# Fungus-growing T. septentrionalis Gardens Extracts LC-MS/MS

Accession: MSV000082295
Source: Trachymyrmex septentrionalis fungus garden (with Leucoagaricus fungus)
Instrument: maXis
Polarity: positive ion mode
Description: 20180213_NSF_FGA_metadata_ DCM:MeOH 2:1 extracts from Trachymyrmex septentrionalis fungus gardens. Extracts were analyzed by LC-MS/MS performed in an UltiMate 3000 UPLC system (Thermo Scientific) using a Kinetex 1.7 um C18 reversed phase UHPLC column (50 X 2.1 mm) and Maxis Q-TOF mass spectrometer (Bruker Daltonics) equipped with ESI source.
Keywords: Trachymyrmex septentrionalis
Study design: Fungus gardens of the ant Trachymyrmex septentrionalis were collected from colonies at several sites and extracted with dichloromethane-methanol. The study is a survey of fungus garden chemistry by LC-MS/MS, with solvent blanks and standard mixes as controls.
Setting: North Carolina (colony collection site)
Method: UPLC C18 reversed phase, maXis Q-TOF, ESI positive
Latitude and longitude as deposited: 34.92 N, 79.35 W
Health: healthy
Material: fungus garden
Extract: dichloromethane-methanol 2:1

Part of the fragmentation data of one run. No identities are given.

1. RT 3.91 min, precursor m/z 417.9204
102.0669; 22.3 / 111.0701; 18.2 / 119.0257; 17.4
124.0771; 16.5 / 133.0860; 100.0 / 134.0915; 16.7
144.0736; 13.2 / 175.0281; 11.9 / 177.1103; 57.7
199.0963; 15.4 / 217.1682; 14.0 / 251.0761; 12.5
259.0448; 13.7 / 274.0266; 12.6 / 282.8483; 12.8
291.1225; 14.7 / 295.1964; 22.6 / 298.9693; 18.6

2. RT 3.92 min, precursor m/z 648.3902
102.0704; 7.8 / 117.0905; 5.0 / 124.0802; 19.1
131.0679; 6.4 / 133.0850; 100.0 / 144.0768; 8.0
146.0997; 3.6 / 155.0989; 6.1 / 175.0939; 10.6
177.1118; 44.4 / 199.1252; 5.8 / 219.1241; 4.6
221.1380; 9.6 / 223.1525; 4.9 / 265.1583; 4.2
336.1844; 4.1 / 645.3590; 3.6 / 645.8610; 8.1

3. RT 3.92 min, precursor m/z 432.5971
96.0545; 10.9 / 102.0673; 25.7 / 113.0583; 24.9
124.0770; 18.0 / 133.0854; 100.0 / 139.0495; 9.7
146.0944; 17.6 / 154.0617; 9.5 / 166.0880; 8.2
174.0713; 10.4 / 177.1087; 53.8 / 188.1030; 7.9
193.1272; 8.1 / 201.0231; 9.8 / 221.0483; 8.7
235.1187; 8.5 / 242.8735; 9.5 / 305.6704; 10.3

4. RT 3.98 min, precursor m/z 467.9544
102.0650; 9.7 / 115.0716; 8.0 / 124.0777; 7.3
133.0550; 10.4 / 133.0846; 100.0 / 135.0966; 7.3
144.0786; 9.9 / 146.0899; 15.7 / 177.1092; 67.8
178.1173; 12.9 / 196.0781; 12.9 / 221.1395; 10.6
283.1792; 8.2 / 303.1424; 10.6 / 305.1563; 12.7
349.1838; 10.6 / 393.2031; 14.0 / 437.2398; 17.2

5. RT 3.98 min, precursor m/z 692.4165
102.0680; 20.9 / 113.0610; 6.9 / 117.0974; 10.1
124.0792; 12.3 / 131.0666; 17.5 / 133.0848; 100.0
144.0769; 12.9 / 155.0978; 25.8 / 175.1024; 9.5
177.1125; 72.6 / 177.1373; 13.3 / 178.1124; 14.0
221.1395; 31.2 / 254.1372; 7.2 / 447.1443; 7.4
602.0184; 8.0 / 689.3730; 16.0 / 690.3760; 13.6

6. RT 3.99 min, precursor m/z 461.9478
132.0699; 18.4 / 133.0848; 100.0 / 144.0565; 15.7
144.0793; 29.9 / 145.0110; 15.9 / 153.0885; 19.8
159.1037; 18.4 / 167.9828; 15.4 / 177.1117; 82.7
221.1348; 15.7 / 270.1082; 17.1 / 274.1751; 13.0
298.0374; 13.8 / 310.0857; 13.4 / 317.0928; 12.7
333.0484; 13.6 / 404.0663; 18.0 / 460.2798; 16.3

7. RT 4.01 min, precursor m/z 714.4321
102.0680; 25.3 / 113.0568; 14.6 / 124.0814; 18.5
132.1016; 11.1 / 133.0857; 100.0 / 135.0912; 21.1
162.9144; 11.0 / 166.0860; 9.7 / 177.1114; 34.2
178.1268; 10.3 / 221.1375; 13.2 / 310.1973; 9.4
347.1488; 9.1 / 377.1193; 11.6 / 508.1241; 9.2
573.0573; 9.0 / 644.9352; 10.5 / 712.2586; 8.9

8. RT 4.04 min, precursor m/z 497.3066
123.0810; 10.7 / 133.0851; 100.0 / 133.1198; 9.4
146.0893; 10.2 / 147.0656; 9.7 / 152.9877; 14.8
160.0515; 11.0 / 176.1110; 11.1 / 177.1111; 28.1
221.1379; 26.3 / 236.0581; 15.5 / 254.1374; 13.7
375.1904; 10.9 / 393.2074; 19.9 / 399.2044; 13.8
438.2820; 9.7 / 481.2632; 10.5 / 495.2393; 10.9

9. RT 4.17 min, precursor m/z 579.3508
102.0666; 62.4 / 111.0722; 13.0 / 113.0579; 9.1
131.0696; 9.1 / 133.0677; 13.5 / 133.0862; 100.0
139.0479; 9.2 / 177.1109; 28.8 / 214.0514; 11.5
221.1423; 13.6 / 393.2042; 11.2 / 419.1720; 9.9
425.2313; 10.0 / 437.2319; 12.2 / 441.5400; 10.3
515.1406; 10.7 / 556.3005; 9.4 / 563.1884; 9.4

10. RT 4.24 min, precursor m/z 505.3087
102.0670; 12.0 / 124.0790; 19.3 / 133.0857; 100.0
135.1013; 8.1 / 152.0651; 10.1 / 157.0848; 6.4
166.0847; 5.9 / 175.0876; 7.0 / 177.1140; 27.9
209.1076; 7.2 / 218.0914; 5.5 / 221.1397; 9.2
233.1179; 6.0 / 315.1543; 6.7 / 371.2364; 7.2
394.2154; 5.4 / 481.2641; 6.2 / 482.2781; 6.5

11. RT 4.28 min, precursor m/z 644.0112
115.0751; 10.2 / 125.9907; 10.6 / 131.0600; 16.9
137.0644; 11.2 / 152.0582; 12.0 / 166.1146; 10.6
174.0701; 11.4 / 177.1102; 17.2 / 232.1325; 10.6
254.9327; 13.0 / 257.8077; 14.0 / 455.9838; 13.4
505.2324; 10.8 / 518.0022; 26.0 / 539.2031; 10.0
602.0201; 100.0 / 603.0273; 17.8 / 644.0063; 36.2

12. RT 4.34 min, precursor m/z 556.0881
102.0646; 21.4 / 124.0835; 14.7 / 130.0455; 6.4
132.0455; 6.3 / 133.0858; 100.0 / 134.0856; 5.7
152.0595; 7.1 / 155.0996; 6.9 / 176.0158; 5.8
177.1109; 53.6 / 196.0830; 11.2 / 203.1326; 5.7
357.4408; 8.5 / 392.1885; 7.0 / 481.0554; 5.9
485.4783; 6.9 / 538.7971; 8.6 / 554.5470; 6.6
